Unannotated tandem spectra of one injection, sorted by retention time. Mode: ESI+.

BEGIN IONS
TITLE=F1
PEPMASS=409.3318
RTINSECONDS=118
71.0876 11
151.0742 31
163.0752 11
165.0901 26
177.0905 19
179.1062 9
191.1069 10
195.0358 56
205.1197 10
265.1798 9
319.2897 51
336.3263 40
373.3115 11
409.3323 100
END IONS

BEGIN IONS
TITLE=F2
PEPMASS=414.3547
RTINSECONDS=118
151.0739 11
165.0911 20
177.0894 19
191.1066 14
195.0363 20
279.1972 14
293.2119 12
307.2226 16
319.2926 30
321.2441 19
336.3312 24
373.3142 11
409.3321 100
414.3594 70
END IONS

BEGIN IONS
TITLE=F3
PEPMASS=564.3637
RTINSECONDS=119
184.0732 6
327.2913 7
438.2978 2
473.2655 78
482.3593 6
532.3394 100
564.3631 15
END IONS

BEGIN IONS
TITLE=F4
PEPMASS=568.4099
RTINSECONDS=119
184.0732 11
473.2657 8
492.3476 5
510.3574 100
532.3404 10
564.3672 2
568.4090 10
END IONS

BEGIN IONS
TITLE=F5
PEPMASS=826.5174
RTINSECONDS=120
184.0729 15
510.3585 3
557.1641 6
614.1822 9
616.1780 100
632.1771 13
646.4122 26
674.2358 14
674.3477 2
674.4401 47
808.4973 5
826.5245 95
END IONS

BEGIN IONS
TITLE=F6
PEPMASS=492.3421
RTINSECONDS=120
163.0165 7
166.0618 4
184.0729 4
240.1357 4
283.2647 69
325.1958 4
348.3013 6
390.9720 6
402.3286 4
402.3574 57
419.2309 6
433.2763 3
475.3034 3
492.3467 100
END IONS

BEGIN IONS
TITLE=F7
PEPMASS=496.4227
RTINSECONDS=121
104.1068 8
184.0728 72
195.0365 7
283.1737 7
283.2643 29
307.1080 6
348.2835 8
363.1743 5
402.2250 5
402.3577 37
433.2816 11
478.3218 7
478.3423 6
492.3461 100
END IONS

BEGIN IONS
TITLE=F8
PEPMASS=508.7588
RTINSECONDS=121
184.0737 34
283.1783 5
283.2653 9
307.1193 2
313.2747 6
402.3570 11
433.2739 4
475.2933 2
478.3277 14
479.3953 3
492.2654 3
492.3476 31
496.3425 100
496.4215 6
END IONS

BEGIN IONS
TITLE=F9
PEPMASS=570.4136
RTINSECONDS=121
177.1108 2
184.0736 11
489.2390 18
492.2780 4
492.3452 4
496.3403 16
508.3843 3
511.3590 6
512.3635 36
530.3629 4
548.3146 100
548.3713 42
553.4326 11
570.4086 3
END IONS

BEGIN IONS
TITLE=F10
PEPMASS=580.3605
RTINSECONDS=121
184.0731 38
439.3436 2
489.2391 3
496.3396 3
511.3603 3
512.3616 13
522.3557 2
530.3615 2
548.3098 22
548.3745 10
553.4308 5
570.3540 2
570.4613 15
580.3630 100
END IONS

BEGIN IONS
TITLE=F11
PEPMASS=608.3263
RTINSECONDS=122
104.1075 2
184.0735 40
492.2762 5
548.3069 6
580.3632 7
594.3785 100
608.3268 65
END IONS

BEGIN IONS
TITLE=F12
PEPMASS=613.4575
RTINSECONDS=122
104.1074 4
184.0731 10
254.9955 2
433.2020 4
463.2171 5
489.2296 2
492.2805 11
548.3071 12
594.3782 84
608.3252 100
608.3903 15
613.4567 21
END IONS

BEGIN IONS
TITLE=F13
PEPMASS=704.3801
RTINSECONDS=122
184.0734 46
479.3356 5
492.3462 6
510.3573 88
548.3042 3
580.3676 2
594.3801 18
603.3277 3
604.3704 2
608.3271 23
608.3875 5
613.4545 11
646.4105 14
662.4037 100
END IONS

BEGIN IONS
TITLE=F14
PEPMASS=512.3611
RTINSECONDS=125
104.1072 2
105.1109 1
184.0731 22
185.0764 6
186.0774 4
327.2916 2
329.2967 1
492.3457 4
494.3532 8
510.3574 18
510.7522 1
512.3637 100
END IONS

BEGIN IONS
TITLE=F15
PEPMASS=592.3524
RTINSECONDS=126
184.0734 11
240.0983 2
339.2911 6
341.3036 3
410.3770 24
506.3621 100
592.3578 18
END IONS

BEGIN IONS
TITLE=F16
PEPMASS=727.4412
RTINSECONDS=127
184.0733 13
506.3614 2
614.1932 3
654.3783 2
668.3657 2
672.4260 100
727.4337 14
END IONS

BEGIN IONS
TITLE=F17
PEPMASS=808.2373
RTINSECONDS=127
184.0730 5
544.3686 3
614.1821 100
672.3574 2
672.4253 61
727.2984 2
727.4385 34
727.5281 5
END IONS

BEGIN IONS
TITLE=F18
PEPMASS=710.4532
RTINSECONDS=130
184.0729 20
516.3671 1
533.3503 1
569.3885 2
606.0754 1
632.3959 24
650.1429 6
650.4053 3
651.3120 3
652.4371 2
674.3735 1
674.4133 1
692.4084 4
710.4426 100
END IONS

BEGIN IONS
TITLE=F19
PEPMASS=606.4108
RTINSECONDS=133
184.0735 54
201.0755 3
217.0186 3
266.2851 4
339.2918 4
364.2596 9
423.3152 6
465.3637 4
506.3659 7
524.3718 100
546.3248 4
564.3343 16
564.3748 41
606.4135 33
END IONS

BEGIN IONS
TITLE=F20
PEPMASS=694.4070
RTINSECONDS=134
184.0724 28
511.3405 5
524.3633 2
618.1831 13
620.3926 3
630.3652 3
635.3289 3
636.4265 2
650.4391 54
660.4304 12
678.4349 100
694.4141 34
END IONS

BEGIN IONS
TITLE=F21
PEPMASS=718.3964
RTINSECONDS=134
184.0727 63
441.9917 6
477.3510 7
509.3889 6
511.3423 13
524.3725 38
618.1799 12
635.3392 11
650.4402 66
652.4376 8
653.4008 6
660.4213 20
678.4346 100
694.4124 86
END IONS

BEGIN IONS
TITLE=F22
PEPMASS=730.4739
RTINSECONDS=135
184.0727 49
524.3699 26
618.1873 8
635.3386 6
650.4427 32
660.4164 8
672.4261 22
678.4337 66
694.4168 39
694.4585 8
718.3558 5
718.4646 100
718.5422 6
730.4688 65
END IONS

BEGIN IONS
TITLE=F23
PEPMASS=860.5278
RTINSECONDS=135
184.0724 15
478.3292 2
672.4316 4
678.4381 2
694.4116 4
718.4710 9
730.3660 2
730.4604 14
824.5091 3
828.5324 6
842.5204 8
846.5459 40
846.6296 8
860.5332 100
END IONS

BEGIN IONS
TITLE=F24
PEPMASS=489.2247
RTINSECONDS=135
146.8722 6
148.8877 8
232.9830 19
237.0806 2
250.9937 22
269.0042 18
287.0128 2
287.0248 1
294.9960 4
295.1948 1
387.1286 2
471.3266 2
487.6949 1
489.2243 100
END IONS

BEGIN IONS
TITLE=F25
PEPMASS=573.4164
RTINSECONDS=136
146.8735 3
148.8882 3
195.0366 5
232.9861 3
250.9934 14
269.0057 35
287.0146 6
387.1249 4
453.1850 8
489.2247 100
489.3071 2
489.3611 3
573.4191 58
END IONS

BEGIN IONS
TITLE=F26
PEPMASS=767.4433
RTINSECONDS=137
184.0731 13
511.2061 26
622.4077 5
662.4411 100
767.4492 26
END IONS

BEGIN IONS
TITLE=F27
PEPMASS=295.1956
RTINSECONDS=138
101.1088 5
116.9673 19
134.9779 4
152.9874 4
195.0355 96
217.0182 60
237.0827 100
238.2522 6
239.1416 5
256.1109 5
256.1659 10
256.2096 4
256.2645 91
295.1950 89
END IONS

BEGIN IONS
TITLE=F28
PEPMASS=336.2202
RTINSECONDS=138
195.0357 37
211.1097 3
217.0192 6
237.0829 53
238.2523 2
256.2632 31
295.1940 53
313.2056 100
327.2126 2
331.2162 20
END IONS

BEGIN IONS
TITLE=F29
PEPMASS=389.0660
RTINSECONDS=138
116.9675 11
195.0358 100
313.2054 4
329.0081 3
371.0547 24
389.0645 5
END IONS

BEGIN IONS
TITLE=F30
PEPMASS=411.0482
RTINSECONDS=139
59.0625 2
195.0355 32
217.0174 100
371.0540 12
389.0630 4
405.2998 9
411.0508 16
END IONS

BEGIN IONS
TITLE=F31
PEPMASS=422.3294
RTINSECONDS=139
195.0350 11
217.0174 100
313.1988 2
313.2529 7
371.0563 8
405.3017 8
411.0458 14
411.3107 6
411.3720 3
END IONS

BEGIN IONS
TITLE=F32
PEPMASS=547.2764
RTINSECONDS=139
146.9810 2
369.2993 5
392.2906 2
428.3309 3
428.3749 100
445.0268 3
451.3522 2
487.2834 4
488.2830 14
489.2253 4
END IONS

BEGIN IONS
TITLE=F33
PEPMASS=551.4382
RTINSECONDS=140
184.0724 6
195.0377 3
269.0033 3
342.3145 6
369.3022 8
427.0150 3
428.3730 100
445.0234 5
451.2652 3
487.2888 8
488.2840 35
489.2198 8
547.2762 3
547.3578 79
END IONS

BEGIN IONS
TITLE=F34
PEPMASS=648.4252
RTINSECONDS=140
184.0717 42
185.0816 11
369.3031 10
422.2785 9
428.3726 89
442.7773 17
488.2660 15
488.2924 35
507.3650 25
547.3550 100
551.3839 15
551.3994 23
590.3676 11
648.4249 57
END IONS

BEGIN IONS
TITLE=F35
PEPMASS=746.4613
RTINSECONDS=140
184.0726 32
428.3692 5
428.3842 2
488.2825 1
507.3677 9
546.3471 1
547.3593 3
551.3603 2
551.4232 1
648.3329 1
648.4246 34
686.4138 2
744.1215 1
746.4603 100
END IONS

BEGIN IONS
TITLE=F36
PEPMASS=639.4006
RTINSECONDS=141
184.0730 17
341.3047 6
441.9850 4
463.3427 7
477.3617 4
604.3655 3
618.0147 4
618.3775 4
621.3868 4
636.4233 100
639.4061 20
END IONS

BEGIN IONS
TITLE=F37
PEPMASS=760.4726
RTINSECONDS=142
184.0733 22
463.3424 4
506.3647 1
524.3692 2
604.3634 1
618.3804 1
621.3928 2
636.4239 16
639.3202 1
639.4082 9
702.4378 4
742.4539 1
743.5717 1
760.4767 100
END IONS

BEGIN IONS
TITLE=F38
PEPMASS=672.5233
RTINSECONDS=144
184.0731 29
477.3589 57
489.3545 8
524.3706 100
588.3471 11
588.3828 7
613.3434 10
614.1813 19
618.3765 19
635.4139 11
653.4188 43
653.4514 7
655.4988 16
672.5292 100
END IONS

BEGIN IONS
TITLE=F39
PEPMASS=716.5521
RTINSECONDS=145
184.0723 100
477.3595 17
489.3532 10
506.3607 7
524.3743 30
588.3649 7
613.3509 8
614.1812 14
653.4158 12
653.4446 5
655.5048 10
672.4269 84
672.5293 61
716.5520 14
END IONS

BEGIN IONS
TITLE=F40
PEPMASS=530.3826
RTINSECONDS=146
184.0735 54
185.0754 16
341.3061 3
342.3116 5
427.2809 2
448.2894 2
471.3075 19
507.3649 26
525.3760 100
530.3798 50
END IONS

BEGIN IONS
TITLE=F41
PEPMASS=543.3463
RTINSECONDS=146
104.1072 18
184.0730 7
240.0980 6
341.3055 19
427.2809 6
447.2192 7
471.3074 48
477.2311 11
506.2974 11
506.3607 54
507.3641 15
525.3761 63
530.3813 100
543.3465 41
END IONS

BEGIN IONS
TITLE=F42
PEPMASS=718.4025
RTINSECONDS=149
184.0720 14
487.2812 12
506.3619 6
524.3716 100
525.3780 4
526.3771 20
546.3541 18
567.4479 5
584.3355 2
584.4755 21
END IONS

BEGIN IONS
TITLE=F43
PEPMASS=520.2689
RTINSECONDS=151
136.9305 2
184.0744 4
217.0183 100
411.0475 25
421.2047 2
459.2195 7
477.2313 21
479.2029 20
497.2118 8
END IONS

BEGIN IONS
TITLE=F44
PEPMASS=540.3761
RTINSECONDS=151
59.0632 9
177.1119 10
217.0188 12
327.2025 27
341.3071 8
411.0510 9
477.2328 33
479.2010 21
480.2046 11
482.3260 21
520.2773 57
520.3348 9
523.4214 100
540.3791 45
END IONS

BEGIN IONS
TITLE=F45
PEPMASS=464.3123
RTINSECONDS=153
59.0631 2
177.1086 3
184.0732 13
195.0375 6
195.1203 5
226.0477 3
292.3046 1
310.3053 27
404.2156 19
404.2325 6
428.3654 4
429.2972 7
446.3147 4
464.3145 100
END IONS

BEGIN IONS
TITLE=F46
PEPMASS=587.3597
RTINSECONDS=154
195.0352 10
310.3128 4
319.0757 3
393.0355 6
404.2219 9
446.2953 3
446.3460 3
463.9731 3
464.3151 32
526.2509 4
527.2161 7
545.1498 3
569.3231 4
587.3511 100
END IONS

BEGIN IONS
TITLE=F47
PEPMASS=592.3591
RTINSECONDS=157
184.0721 43
229.1423 16
364.2594 18
378.2789 14
392.2915 13
439.3448 12
451.3447 100
479.3975 71
496.3393 29
496.4237 81
534.3564 17
537.3894 17
537.4514 78
574.3545 19
END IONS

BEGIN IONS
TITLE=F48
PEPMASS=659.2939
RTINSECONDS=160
337.0222 4
393.0896 4
469.1208 3
525.1808 16
581.2422 64
637.3074 100
654.3347 14
659.2897 70
END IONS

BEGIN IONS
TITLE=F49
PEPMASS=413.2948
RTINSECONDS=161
59.0625 36
212.2007 11
228.2029 8
232.9786 8
250.9894 10
301.2906 24
319.2990 52
336.3251 99
337.3106 10
354.2278 9
354.2752 12
354.3382 100
355.3224 11
413.2964 39
END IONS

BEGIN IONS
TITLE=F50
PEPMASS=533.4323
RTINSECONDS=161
184.0731 2
206.0776 1
239.1483 6
311.0122 2
319.3041 3
336.3258 3
354.3392 4
413.2942 4
413.3243 6
413.3918 2
435.3708 27
452.3123 1
452.3940 16
533.4334 100
END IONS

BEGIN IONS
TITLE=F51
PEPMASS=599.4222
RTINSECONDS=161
59.0621 3
411.3058 7
435.3688 10
452.3955 6
523.3547 4
533.3122 2
533.3414 7
533.4326 100
599.4185 17
END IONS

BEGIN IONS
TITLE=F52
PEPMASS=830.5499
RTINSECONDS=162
184.0726 25
533.4376 2
606.3862 2
618.0067 4
664.4209 100
794.5341 4
812.5423 10
830.5531 96
END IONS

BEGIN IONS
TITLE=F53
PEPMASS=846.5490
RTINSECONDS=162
184.0726 13
478.3306 2
618.0057 1
664.4229 9
792.5198 1
794.5342 1
810.5314 3
812.5425 4
828.5406 7
830.5511 39
846.5511 100
END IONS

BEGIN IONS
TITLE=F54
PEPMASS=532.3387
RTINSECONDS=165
110.0587 5
195.0364 5
264.0622 33
294.3157 44
312.3157 8
312.3287 41
423.2996 7
448.3119 39
466.3316 100
466.4149 12
473.2984 7
532.3396 40
END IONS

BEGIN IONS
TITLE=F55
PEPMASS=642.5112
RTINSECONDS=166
184.0731 17
264.0643 5
294.3122 3
341.3055 21
449.3674 12
466.3300 11
467.3383 23
467.3701 19
532.3433 6
532.3749 4
590.3859 5
608.3941 100
625.4897 13
642.5135 65
END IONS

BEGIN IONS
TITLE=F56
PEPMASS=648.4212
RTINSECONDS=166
184.0732 36
341.3080 9
466.3279 4
467.3403 5
467.3687 5
590.3810 4
608.3535 3
608.3924 33
625.4916 8
642.3724 4
642.3967 4
642.4453 4
642.5162 54
648.4248 100
END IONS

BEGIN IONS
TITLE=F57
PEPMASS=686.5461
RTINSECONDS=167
177.1128 3
184.0730 19
299.2943 3
449.3767 2
484.1171 3
608.3696 3
617.1844 3
618.1823 14
642.5172 5
648.4243 24
669.5199 14
678.1652 2
678.4703 58
686.5433 100
END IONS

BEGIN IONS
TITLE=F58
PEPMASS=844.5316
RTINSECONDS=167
184.0727 20
650.1317 2
669.5159 2
678.4681 4
686.4412 4
686.5455 11
712.4584 64
808.5158 4
826.5289 11
844.5353 100
END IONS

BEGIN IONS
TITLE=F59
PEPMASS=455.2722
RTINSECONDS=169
151.0956 6
184.0775 9
247.2440 16
265.2519 29
321.2117 75
339.2231 56
339.2888 36
339.3105 9
347.3181 100
357.2992 28
364.3070 21
364.3407 23
395.2440 28
455.2684 71
END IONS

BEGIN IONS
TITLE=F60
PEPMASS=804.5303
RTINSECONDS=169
184.0727 17
313.2749 1
321.2117 1
339.2187 1
455.2678 1
508.3170 1
508.3761 29
744.4310 1
745.4213 1
745.4901 1
768.4799 1
786.5323 13
804.5370 100
END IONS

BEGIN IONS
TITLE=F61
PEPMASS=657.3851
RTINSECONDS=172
184.0737 5
301.2756 5
319.2866 45
391.1373 4
405.3575 9
422.2940 9
422.3567 5
422.3869 10
478.3230 5
490.3605 4
516.3551 3
516.3793 3
557.1566 7
616.1765 100
END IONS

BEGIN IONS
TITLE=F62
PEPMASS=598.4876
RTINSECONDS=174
133.0853 1
177.1109 5
184.0738 2
299.2944 3
343.3192 2
371.2283 4
493.4144 2
520.3758 5
538.3868 58
559.3423 1
559.4068 10
559.4424 4
581.4615 31
598.4904 100
END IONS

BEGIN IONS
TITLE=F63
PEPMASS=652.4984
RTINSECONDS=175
184.0726 15
309.2783 14
598.4933 4
622.4071 100
635.4785 3
652.4997 18
END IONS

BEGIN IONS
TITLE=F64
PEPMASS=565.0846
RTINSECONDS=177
195.0353 27
268.9500 3
294.3156 8
310.9971 6
312.3267 3
329.0076 13
353.0439 3
371.0545 100
448.3203 4
466.3283 31
565.0841 6
END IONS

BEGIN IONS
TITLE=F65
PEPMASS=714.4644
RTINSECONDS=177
184.0729 20
195.0361 19
310.9971 6
329.0071 16
353.0454 3
371.0545 100
466.3292 2
565.0839 8
573.4180 6
654.1284 3
672.1348 7
696.4140 3
712.2059 2
714.4671 98
END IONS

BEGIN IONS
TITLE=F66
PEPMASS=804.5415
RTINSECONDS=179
184.0728 12
547.3995 1
688.4581 13
768.5156 1
786.5333 6
801.9937 1
804.5422 100
END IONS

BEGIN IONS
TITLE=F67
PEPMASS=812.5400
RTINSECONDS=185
184.0731 12
517.3896 1
616.1777 1
617.1804 5
618.0073 2
618.1835 19
641.3819 1
653.4813 1
671.4875 2
700.4547 19
776.4888 1
794.5227 7
812.5426 100
END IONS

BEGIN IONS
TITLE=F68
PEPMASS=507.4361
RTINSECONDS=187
59.0628 13
184.0739 3
195.0364 26
313.1630 3
328.2183 1
331.2172 5
368.2818 2
405.0089 2
423.9643 2
424.2186 2
447.0680 2
447.2546 20
489.3991 5
507.4381 100
END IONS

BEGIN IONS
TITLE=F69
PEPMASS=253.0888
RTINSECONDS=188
59.0634 40
116.9684 33
134.9779 3
152.9881 2
195.0365 100
237.0852 3
253.0898 8
END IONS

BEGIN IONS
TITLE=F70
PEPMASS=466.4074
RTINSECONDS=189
182.8283 2
184.8550 3
195.0351 46
268.9511 7
310.9954 2
327.2907 14
329.0083 15
345.2987 5
353.0424 2
367.2849 100
371.0569 47
371.2098 2
449.3859 8
466.4109 8
END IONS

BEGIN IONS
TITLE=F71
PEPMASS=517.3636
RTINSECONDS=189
149.0729 6
195.0364 23
310.2783 10
311.0049 8
327.2907 13
329.0074 11
367.2834 100
371.0556 46
387.3037 39
449.3833 26
466.3276 10
466.4155 12
499.3585 16
517.3667 15
END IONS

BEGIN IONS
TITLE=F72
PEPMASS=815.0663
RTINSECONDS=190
184.0729 84
427.0141 5
445.0221 6
603.0310 17
621.0424 15
673.4957 3
674.4401 9
678.4718 16
714.4739 5
778.5447 3
796.5515 100
797.0602 11
815.0751 6
END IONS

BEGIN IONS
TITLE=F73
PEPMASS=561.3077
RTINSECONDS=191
184.0738 21
217.0193 100
253.2529 6
309.2104 20
327.2213 61
327.2916 44
341.2331 16
345.3015 18
383.2479 7
443.2685 52
443.2996 6
443.3387 7
552.4050 84
561.3092 18
END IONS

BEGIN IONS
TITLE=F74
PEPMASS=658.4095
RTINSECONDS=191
184.0732 16
217.0179 100
309.2084 16
327.2211 58
327.2927 41
341.2411 13
345.2968 19
367.2805 19
383.2470 14
443.2694 62
517.3898 61
552.4019 92
561.3147 19
658.4059 66
END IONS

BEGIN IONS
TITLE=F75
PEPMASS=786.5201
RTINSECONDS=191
184.0725 20
217.0176 6
327.2215 4
327.2899 4
341.3082 2
367.2812 1
443.2683 6
517.3943 8
552.4022 8
617.1801 2
640.4023 2
658.4054 10
658.4970 1
786.5276 100
END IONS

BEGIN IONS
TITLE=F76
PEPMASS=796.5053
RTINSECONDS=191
184.0734 20
443.2668 3
517.3895 4
552.4138 3
637.4872 2
645.4690 3
658.4146 6
768.4760 2
768.5182 2
778.5092 5
786.5289 100
786.6008 9
END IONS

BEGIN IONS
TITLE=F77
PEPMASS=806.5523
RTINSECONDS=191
184.0733 23
443.2686 2
517.3924 4
637.4830 3
655.4581 2
658.4027 6
658.5101 3
680.4461 2
778.5101 8
786.5289 63
786.5894 7
796.5196 33
806.5551 100
END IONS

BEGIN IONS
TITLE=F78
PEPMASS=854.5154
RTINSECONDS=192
184.0737 14
810.5321 3
828.5418 100
836.5443 4
END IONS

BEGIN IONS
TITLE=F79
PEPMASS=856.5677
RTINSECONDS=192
184.0734 14
795.4778 2
796.5242 2
828.5393 42
836.5004 2
836.5453 6
838.5540 9
854.5506 94
856.5682 100
END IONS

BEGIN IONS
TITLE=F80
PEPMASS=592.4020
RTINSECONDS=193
184.0723 3
195.0355 100
201.1129 4
310.9994 5
338.1939 4
371.0549 27
371.0819 4
389.0677 9
392.2892 12
396.2539 2
396.2646 2
437.2558 4
END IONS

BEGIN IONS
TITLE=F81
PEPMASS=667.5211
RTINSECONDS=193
195.0361 12
269.0020 4
309.2111 11
327.2220 9
371.0590 9
383.2516 6
392.2901 6
503.2364 18
517.2534 7
577.2712 27
592.3983 9
637.3051 16
637.4225 13
667.5162 100
END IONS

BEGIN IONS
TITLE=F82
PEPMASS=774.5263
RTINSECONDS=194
184.0729 19
309.2122 5
327.2207 14
341.2386 3
442.9940 3
443.2710 5
577.2762 6
592.4026 3
615.4927 4
667.5213 100
727.4664 15
727.5543 10
756.5165 15
774.5292 82
END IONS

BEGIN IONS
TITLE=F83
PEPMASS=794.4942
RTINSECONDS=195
184.0724 13
653.4767 3
667.5195 7
772.5532 16
774.4790 3
774.5296 9
790.4448 3
790.5590 100
794.4996 38
END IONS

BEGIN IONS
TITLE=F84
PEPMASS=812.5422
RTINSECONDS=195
184.0729 14
617.1794 2
618.1855 7
629.4764 1
635.4715 1
653.4816 2
671.4906 1
753.4722 1
772.5484 1
774.5223 1
776.4951 1
790.5623 7
794.5085 15
812.5461 100
END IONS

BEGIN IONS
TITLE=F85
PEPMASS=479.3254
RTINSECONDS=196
59.0628 15
184.0602 3
184.0746 2
266.2847 4
284.2361 4
284.2943 86
376.9636 3
397.3314 4
456.2369 4
456.3088 4
456.3415 5
456.4055 100
465.3111 3
479.3313 19
END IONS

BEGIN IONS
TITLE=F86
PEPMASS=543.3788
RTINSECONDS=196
149.0739 14
261.1303 3
265.2538 4
284.2958 14
294.2809 5
336.2905 19
397.3336 3
413.3217 100
456.3485 3
456.4059 29
479.3154 5
479.3414 5
525.3732 49
543.3858 16
END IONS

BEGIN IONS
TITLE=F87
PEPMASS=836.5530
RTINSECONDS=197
184.0727 12
195.0367 6
310.9980 2
329.0084 4
371.0555 26
413.3191 2
525.3746 3
565.0793 3
565.3646 30
653.4741 5
695.4911 1
777.4668 5
818.5309 3
836.5440 100
END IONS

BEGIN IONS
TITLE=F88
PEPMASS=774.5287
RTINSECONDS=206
184.0725 19
537.4116 1
617.1819 1
618.1826 3
633.4905 1
674.4420 1
678.4731 22
738.5104 1
756.5200 10
772.0577 1
774.5302 100
END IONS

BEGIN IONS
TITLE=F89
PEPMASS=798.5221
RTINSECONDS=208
184.0715 20
293.2104 9
364.2586 3
407.2402 3
611.4719 5
629.4855 51
708.4746 7
728.4247 3
728.4891 58
740.5030 3
752.4815 7
770.5009 100
780.5213 16
798.5316 72
END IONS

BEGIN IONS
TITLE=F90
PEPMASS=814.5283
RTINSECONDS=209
184.0725 73
185.0759 10
629.4802 25
631.4875 12
655.4966 12
673.5057 53
728.4907 29
755.4791 14
770.5048 53
778.5187 7
780.5159 18
796.5356 42
798.5309 100
811.9826 6
END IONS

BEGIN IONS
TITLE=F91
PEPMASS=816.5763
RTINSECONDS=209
184.0728 22
631.4833 2
655.4878 2
673.5057 6
675.5175 2
755.4728 2
770.5033 2
796.5327 5
798.5610 27
814.5497 84
816.5762 100
END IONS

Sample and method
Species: Rattus norvegicus
Preparation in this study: Lipid extraction from supraspinatus muscle.
Time: 30 days after surgery
Material: supraspinatus muscle
Setting: right shoulder
Health: rotator cuff tear
Project: Metabolomics Workbench ST000666 - GNPS - Rat Rotator Cuff Lipidomics
